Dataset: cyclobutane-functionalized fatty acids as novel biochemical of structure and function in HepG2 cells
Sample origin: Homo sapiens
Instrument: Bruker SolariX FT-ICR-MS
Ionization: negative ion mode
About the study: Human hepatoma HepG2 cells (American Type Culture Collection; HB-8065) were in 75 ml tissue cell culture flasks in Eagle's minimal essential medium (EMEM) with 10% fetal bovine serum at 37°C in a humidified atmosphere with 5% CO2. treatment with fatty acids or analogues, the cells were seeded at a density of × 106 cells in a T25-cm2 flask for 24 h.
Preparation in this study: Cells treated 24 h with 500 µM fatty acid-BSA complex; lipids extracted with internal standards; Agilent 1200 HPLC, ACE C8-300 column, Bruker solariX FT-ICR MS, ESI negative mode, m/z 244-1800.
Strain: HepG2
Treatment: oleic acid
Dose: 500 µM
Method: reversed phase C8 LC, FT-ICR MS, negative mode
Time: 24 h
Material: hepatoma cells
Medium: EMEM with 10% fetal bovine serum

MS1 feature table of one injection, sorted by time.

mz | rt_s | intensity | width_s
716.562 | 1596 | 8.5e4 | 12
185.891 | 1597 | 7.7e4 | 7
372.282 | 1598 | 1.3e5 | 15
724.514 | 1598 | 1.2e5 | 18
1366.043 | 1598 | 1.1e5 | 9
784.491 | 1598 | 1.0e5 | 5
1152.723 | 1600 | 1.3e5 | 7
743.456 | 1600 | 1.2e5 | 4
788.497 | 1600 | 9.6e4 | 14
666.527 | 1600 | 8.2e4 | 19
1515.047 | 1601 | 1.3e5 | 7
1542.127 | 1601 | 1.1e5 | 6
750.560 | 1602 | 1.0e5 | 10
1689.171 | 1603 | 1.2e5 | 6
1175.247 | 1604 | 1.2e5 | 6
768.507 | 1605 | 1.3e5 | 11
748.570 | 1605 | 1.1e5 | 7
813.529 | 1605 | 8.4e4 | 6
1046.704 | 1607 | 1.1e5 | 7
679.595 | 1607 | 7.9e4 | 4
249.533 | 1609 | 9.1e4 | 113
748.536 | 1610 | 1.3e5 | 10
652.577 | 1611 | 1.1e5 | 11
778.544 | 1611 | 9.3e4 | 5
829.560 | 1611 | 8.6e4 | 5
866.569 | 1613 | 9.1e4 | 6
844.565 | 1614 | 1.1e5 | 13
832.574 | 1615 | 1.2e5 | 11
845.654 | 1615 | 1.2e5 | 19
738.492 | 1615 | 8.5e4 | 9
714.493 | 1616 | 1.2e5 | 28
820.566 | 1616 | 1.0e5 | 5
776.507 | 1618 | 7.0e4 | 8
841.559 | 1619 | 1.3e5 | 27
920.702 | 1619 | 1.1e5 | 8
718.513 | 1620 | 7.3e4 | 4
748.536 | 1622 | 1.1e5 | 4
748.570 | 1623 | 1.2e5 | 32
451.447 | 1623 | 1.1e5 | 10
887.541 | 1623 | 8.9e4 | 10
786.511 | 1623 | 8.7e4 | 10
687.530 | 1624 | 1.3e5 | 7
832.575 | 1625 | 1.3e5 | 7
1416.120 | 1626 | 1.1e5 | 8
981.102 | 1626 | 1.0e5 | 13
773.564 | 1626 | 9.5e4 | 11
768.594 | 1626 | 9.4e4 | 8
829.559 | 1628 | 1.1e5 | 13
649.953 | 1628 | 7.0e4 | 7
1502.037 | 1629 | 1.0e5 | 7
764.539 | 1629 | 1.0e5 | 4
857.589 | 1630 | 1.1e5 | 5
819.574 | 1630 | 1.0e5 | 18
153.719 | 1630 | 6.3e4 | 8
1500.030 | 1632 | 1.2e5 | 18
768.490 | 1632 | 1.2e5 | 6
741.512 | 1632 | 1.1e5 | 5
384.273 | 1632 | 8.5e4 | 15
1247.262 | 1633 | 1.2e5 | 6
878.569 | 1634 | 9.6e4 | 12
1529.068 | 1635 | 8.7e4 | 8
650.482 | 1635 | 8.4e4 | 6
267.531 | 1635 | 6.1e4 | 9
747.579 | 1637 | 1.2e5 | 32
694.622 | 1638 | 1.3e5 | 8
1020.717 | 1640 | 1.0e5 | 8
737.520 | 1640 | 8.9e4 | 11
885.527 | 1640 | 1.1e5 | 23
663.555 | 1641 | 8.9e4 | 8
832.575 | 1642 | 1.1e5 | 14
714.493 | 1643 | 1.2e5 | 16
832.591 | 1643 | 9.4e4 | 20
776.508 | 1644 | 9.9e4 | 7
778.531 | 1645 | 1.2e5 | 25
815.531 | 1648 | 1.0e5 | 8
859.673 | 1648 | 7.4e4 | 8
748.570 | 1649 | 1.1e5 | 9
738.493 | 1649 | 9.3e4 | 8
802.561 | 1652 | 1.0e5 | 30
267.531 | 1656 | 6.5e4 | 49
749.570 | 1658 | 1.2e5 | 17
720.636 | 1658 | 1.1e5 | 11
776.545 | 1658 | 1.1e5 | 21
845.655 | 1658 | 9.0e4 | 8
782.553 | 1659 | 1.1e5 | 26
744.511 | 1659 | 9.7e4 | 4
258.859 | 1663 | 6.9e4 | 40
832.579 | 1664 | 8.5e4 | 6
665.524 | 1665 | 9.5e4 | 14
807.576 | 1665 | 8.7e4 | 7
718.493 | 1668 | 1.3e5 | 16
782.552 | 1669 | 1.2e5 | 8
748.570 | 1672 | 1.0e5 | 7
859.667 | 1672 | 9.0e4 | 5
385.294 | 1672 | 5.4e4 | 13
1479.049 | 1674 | 1.3e5 | 5
1505.065 | 1675 | 9.8e4 | 6
257.202 | 1675 | 8.3e4 | 22
719.494 | 1676 | 1.3e5 | 30
720.548 | 1676 | 1.2e5 | 15
240.191 | 1676 | 8.4e4 | 28
359.266 | 1679 | 1.3e5 | 24
744.583 | 1680 | 1.3e5 | 9
1504.059 | 1680 | 1.3e5 | 25
719.562 | 1680 | 1.3e5 | 22
372.273 | 1680 | 9.9e4 | 24
765.508 | 1680 | 9.6e4 | 5
669.059 | 1680 | 7.4e4 | 11
789.529 | 1682 | 1.1e5 | 7
148.919 | 1682 | 6.4e4 | 18
1447.056 | 1683 | 1.3e5 | 14
782.520 | 1683 | 1.2e5 | 17
143.715 | 1683 | 1.1e5 | 24
248.863 | 1683 | 5.4e4 | 8
488.070 | 1683 | 8.1e4 | 13
813.527 | 1684 | 1.2e5 | 19
718.582 | 1684 | 1.1e5 | 16
776.508 | 1685 | 9.7e4 | 8
671.069 | 1686 | 1.2e5 | 37
948.768 | 1686 | 9.6e4 | 13
718.574 | 1687 | 1.1e5 | 7
718.473 | 1687 | 1.0e5 | 9
814.542 | 1688 | 1.1e5 | 17
804.540 | 1689 | 1.3e5 | 13
749.569 | 1690 | 1.2e5 | 27
751.516 | 1691 | 1.2e5 | 27
738.492 | 1691 | 9.6e4 | 8
769.541 | 1693 | 1.0e5 | 7
827.085 | 1694 | 1.3e5 | 36
507.507 | 1695 | 7.7e4 | 13
822.581 | 1697 | 9.2e4 | 15
992.726 | 1698 | 1.0e5 | 7
650.062 | 1700 | 7.3e4 | 7
719.507 | 1703 | 7.7e4 | 4
671.069 | 1708 | 1.0e5 | 10
443.879 | 1713 | 1.0e5 | 11
296.594 | 1718 | 6.2e4 | 12
1006.787 | 1723 | 1.2e5 | 11
300.597 | 1726 | 9.5e4 | 12
830.572 | 1727 | 1.1e5 | 12
291.924 | 1727 | 6.8e4 | 6
750.513 | 1731 | 8.7e4 | 4
743.526 | 1733 | 1.2e5 | 11
981.101 | 1733 | 9.6e4 | 11
828.557 | 1734 | 1.1e5 | 15
671.069 | 1739 | 1.0e5 | 19
946.745 | 1743 | 1.3e5 | 12
464.904 | 1744 | 9.3e4 | 12
906.752 | 1747 | 8.1e4 | 8
310.611 | 1748 | 6.8e4 | 9
301.269 | 1752 | 8.5e4 | 13
917.756 | 1755 | 1.2e5 | 4
889.718 | 1755 | 7.6e4 | 8
948.553 | 1759 | 9.9e4 | 10
974.773 | 1760 | 1.3e5 | 8
319.286 | 1761 | 1.0e5 | 13
857.653 | 1761 | 1.0e5 | 9
310.614 | 1762 | 6.1e4 | 6
671.069 | 1763 | 8.4e4 | 8
828.557 | 1764 | 8.7e4 | 12
827.085 | 1769 | 1.3e5 | 79
831.575 | 1769 | 8.6e4 | 11
929.729 | 1770 | 9.4e4 | 11
309.942 | 1771 | 6.5e4 | 18
858.657 | 1773 | 9.1e4 | 9
766.523 | 1775 | 1.1e5 | 15
889.717 | 1777 | 9.8e4 | 17
804.558 | 1778 | 1.1e5 | 13
743.527 | 1778 | 9.4e4 | 15
901.726 | 1778 | 1.3e5 | 13
671.069 | 1779 | 7.6e4 | 10
831.574 | 1787 | 1.1e5 | 8
1212.960 | 1788 | 1.2e5 | 6
804.558 | 1790 | 1.3e5 | 8
744.539 | 1793 | 9.3e4 | 13
650.664 | 1795 | 6.3e4 | 4
987.830 | 1796 | 1.3e5 | 13
901.726 | 1796 | 8.9e4 | 8
671.069 | 1797 | 1.1e5 | 22
766.523 | 1801 | 1.3e5 | 12
743.527 | 1813 | 1.2e5 | 27
805.561 | 1813 | 8.7e4 | 10
957.785 | 1814 | 1.2e5 | 16
778.533 | 1815 | 1.3e5 | 8
740.507 | 1818 | 9.4e4 | 9
671.068 | 1823 | 7.6e4 | 5
719.528 | 1824 | 6.9e4 | 6
764.507 | 1831 | 9.6e4 | 10
766.523 | 1831 | 9.4e4 | 8
749.567 | 1833 | 1.3e5 | 10
829.558 | 1834 | 1.0e5 | 8
780.574 | 1835 | 1.0e5 | 7
958.790 | 1835 | 8.0e4 | 7
888.715 | 1837 | 1.0e5 | 16
766.522 | 1842 | 1.2e5 | 26
799.586 | 1843 | 1.2e5 | 40
947.749 | 1846 | 1.1e5 | 22
671.069 | 1849 | 9.4e4 | 22
773.573 | 1853 | 1.1e5 | 10
719.525 | 1855 | 8.1e4 | 9
778.533 | 1857 | 1.2e5 | 9
793.516 | 1858 | 6.5e4 | 8
650.034 | 1859 | 9.6e4 | 12
749.566 | 1860 | 1.1e5 | 14
887.710 | 1863 | 1.0e5 | 15
827.084 | 1864 | 1.3e5 | 9
831.575 | 1868 | 1.0e5 | 25
751.516 | 1871 | 9.7e4 | 24
806.573 | 1879 | 9.7e4 | 11
766.522 | 1882 | 9.5e4 | 16
671.069 | 1883 | 9.4e4 | 16
831.575 | 1891 | 8.1e4 | 14
764.506 | 1892 | 1.0e5 | 21
671.068 | 1899 | 1.2e5 | 22
947.748 | 1910 | 7.1e4 | 10
827.084 | 1911 | 1.3e5 | 26
804.544 | 1917 | 1.0e5 | 9
751.516 | 1918 | 1.1e5 | 19
805.561 | 1926 | 1.0e5 | 16
827.084 | 1937 | 1.1e5 | 28
806.573 | 1938 | 7.7e4 | 4
764.506 | 1939 | 1.2e5 | 25
766.523 | 1939 | 1.1e5 | 12
671.068 | 1940 | 1.1e5 | 38
831.575 | 1942 | 1.1e5 | 24
829.559 | 1948 | 1.3e5 | 18
805.561 | 1951 | 1.1e5 | 21
827.086 | 1953 | 8.4e4 | 11
750.567 | 1956 | 7.8e4 | 7
778.533 | 1957 | 1.2e5 | 8
929.755 | 1957 | 9.7e4 | 13
831.576 | 1958 | 1.0e5 | 11
804.544 | 1966 | 9.9e4 | 12
671.069 | 1970 | 1.1e5 | 9
751.516 | 1970 | 1.1e5 | 52
805.562 | 1974 | 7.6e4 | 13
804.542 | 1980 | 1.1e5 | 8
827.084 | 1989 | 1.0e5 | 7
831.575 | 1997 | 7.7e4 | 4
671.069 | 2001 | 1.1e5 | 14
743.526 | 2002 | 1.3e5 | 59
819.530 | 2003 | 1.1e5 | 12
750.570 | 2008 | 8.1e4 | 13
831.576 | 2010 | 1.1e5 | 16
764.507 | 2010 | 1.2e5 | 12
743.526 | 2011 | 1.1e5 | 10
718.524 | 2011 | 8.6e4 | 5
805.560 | 2017 | 9.4e4 | 10
827.084 | 2021 | 1.2e5 | 16
718.524 | 2021 | 9.0e4 | 6
806.572 | 2026 | 8.8e4 | 8
804.543 | 2028 | 1.0e5 | 4
258.858 | 2028 | 6.1e4 | 7
671.069 | 2028 | 1.0e5 | 15
831.575 | 2033 | 1.1e5 | 23
832.587 | 2037 | 8.1e4 | 11
764.506 | 2039 | 1.1e5 | 9
819.530 | 2045 | 9.2e4 | 11
806.574 | 2048 | 1.0e5 | 13
671.069 | 2052 | 1.1e5 | 22
827.084 | 2053 | 9.6e4 | 21
818.571 | 2059 | 8.5e4 | 11
832.588 | 2070 | 8.2e4 | 8
718.524 | 2070 | 7.7e4 | 10
766.522 | 2071 | 1.3e5 | 45
819.531 | 2078 | 9.3e4 | 8
804.543 | 2079 | 1.2e5 | 14
805.562 | 2079 | 1.1e5 | 16
832.588 | 2085 | 1.1e5 | 22
831.576 | 2086 | 1.2e5 | 6
671.069 | 2091 | 1.1e5 | 15
806.574 | 2092 | 1.1e5 | 41
740.508 | 2095 | 9.1e4 | 7
819.531 | 2096 | 1.1e5 | 12
831.575 | 2099 | 1.1e5 | 13
766.523 | 2100 | 1.1e5 | 11
718.523 | 2100 | 9.2e4 | 4
793.516 | 2107 | 1.2e5 | 24
750.569 | 2112 | 1.2e5 | 13
832.587 | 2119 | 1.1e5 | 19
819.530 | 2124 | 8.4e4 | 22
827.084 | 2127 | 1.1e5 | 48
820.533 | 2129 | 8.0e4 | 6
764.506 | 2135 | 1.1e5 | 7
804.543 | 2136 | 1.0e5 | 13
743.527 | 2140 | 1.2e5 | 30
805.562 | 2140 | 7.6e4 | 5
981.102 | 2140 | 9.4e4 | 10
766.523 | 2148 | 1.1e5 | 32
819.531 | 2148 | 9.2e4 | 11
831.575 | 2148 | 1.1e5 | 22
805.561 | 2152 | 8.0e4 | 10
650.683 | 2152 | 6.1e4 | 6
793.516 | 2153 | 1.2e5 | 42
764.506 | 2155 | 1.1e5 | 13
743.526 | 2159 | 1.3e5 | 54
750.569 | 2161 | 1.1e5 | 9
827.085 | 2166 | 1.2e5 | 13
832.587 | 2167 | 1.2e5 | 19
258.859 | 2172 | 5.6e4 | 6
793.516 | 2176 | 1.0e5 | 10
805.561 | 2178 | 1.2e5 | 18
718.524 | 2180 | 8.1e4 | 8
750.569 | 2182 | 1.1e5 | 9
806.573 | 2184 | 1.0e5 | 17
831.575 | 2187 | 1.2e5 | 17
766.522 | 2188 | 1.0e5 | 15
793.517 | 2190 | 1.2e5 | 5
716.508 | 2190 | 7.6e4 | 10
459.197 | 2191 | 9.2e4 | 7
807.576 | 2194 | 8.4e4 | 12
804.543 | 2201 | 1.2e5 | 13
764.507 | 2207 | 1.3e5 | 55
750.569 | 2208 | 1.0e5 | 25
743.527 | 2209 | 8.8e4 | 5
766.522 | 2209 | 1.0e5 | 9
740.509 | 2209 | 9.4e4 | 6
831.575 | 2210 | 7.4e4 | 8
858.601 | 2211 | 9.9e4 | 5
819.531 | 2215 | 7.9e4 | 10
832.588 | 2216 | 1.3e5 | 20
805.562 | 2224 | 1.2e5 | 7
718.524 | 2227 | 8.7e4 | 9
750.569 | 2236 | 1.3e5 | 16
844.511 | 2237 | 1.2e5 | 29
793.516 | 2241 | 1.3e5 | 30
650.714 | 2241 | 9.5e4 | 8
766.523 | 2244 | 1.1e5 | 36
718.521 | 2244 | 7.2e4 | 5
819.531 | 2249 | 8.8e4 | 17
671.069 | 2252 | 1.0e5 | 10
751.516 | 2256 | 1.3e5 | 6
831.575 | 2258 | 1.1e5 | 15
981.101 | 2259 | 1.1e5 | 5
827.085 | 2262 | 1.2e5 | 27
844.512 | 2262 | 1.1e5 | 11
855.574 | 2263 | 9.3e4 | 9
459.196 | 2264 | 6.5e4 | 11
671.068 | 2266 | 1.0e5 | 17
804.544 | 2270 | 1.2e5 | 21
819.532 | 2273 | 7.8e4 | 5
831.575 | 2276 | 6.7e4 | 6
870.525 | 2281 | 1.1e5 | 13
844.511 | 2285 | 9.9e4 | 16
805.560 | 2287 | 8.5e4 | 8
844.511 | 2300 | 1.2e5 | 22
1396.880 | 2302 | 7.9e4 | 6
459.197 | 2304 | 7.7e4 | 26
766.523 | 2307 | 1.3e5 | 38
827.083 | 2307 | 1.2e5 | 9
671.069 | 2317 | 1.3e5 | 20
793.516 | 2317 | 1.0e5 | 14
743.527 | 2320 | 9.9e4 | 16
855.573 | 2321 | 1.0e5 | 14
819.531 | 2321 | 9.7e4 | 21
258.859 | 2321 | 5.6e4 | 7
844.511 | 2331 | 1.1e5 | 14
743.526 | 2332 | 1.1e5 | 30
805.561 | 2333 | 1.1e5 | 30
833.590 | 2334 | 7.7e4 | 7
764.507 | 2335 | 1.2e5 | 28
766.523 | 2340 | 9.6e4 | 7
858.601 | 2348 | 8.8e4 | 13
766.522 | 2350 | 9.7e4 | 8
833.592 | 2350 | 7.8e4 | 7
855.574 | 2351 | 1.2e5 | 15
1396.874 | 2353 | 1.1e5 | 7
870.526 | 2355 | 9.4e4 | 12
459.197 | 2358 | 7.0e4 | 13
671.069 | 2360 | 1.3e5 | 28
718.524 | 2361 | 9.8e4 | 5
793.517 | 2362 | 7.8e4 | 9
844.512 | 2363 | 1.3e5 | 28
748.552 | 2364 | 1.0e5 | 12
833.592 | 2365 | 1.1e5 | 7
764.506 | 2366 | 1.2e5 | 4
751.515 | 2366 | 1.0e5 | 5
831.573 | 2367 | 9.0e4 | 6
855.574 | 2369 | 1.2e5 | 13
1423.901 | 2372 | 1.2e5 | 5
766.523 | 2373 | 1.3e5 | 31
819.531 | 2374 | 7.3e4 | 7
748.553 | 2374 | 8.4e4 | 4
459.197 | 2376 | 6.8e4 | 10
793.517 | 2385 | 1.0e5 | 8
804.544 | 2389 | 9.5e4 | 16
807.576 | 2392 | 8.4e4 | 12
833.591 | 2396 | 8.8e4 | 7
748.553 | 2398 | 7.7e4 | 8
844.511 | 2399 | 1.2e5 | 31
1451.926 | 2400 | 1.1e5 | 7
858.602 | 2400 | 8.7e4 | 21
751.516 | 2400 | 1.3e5 | 31
671.069 | 2408 | 1.2e5 | 51
855.573 | 2408 | 9.6e4 | 10
981.101 | 2408 | 8.8e4 | 15
833.591 | 2412 | 1.1e5 | 13
1476.929 | 2415 | 1.1e5 | 5
748.554 | 2416 | 1.3e5 | 5
855.574 | 2430 | 1.2e5 | 16
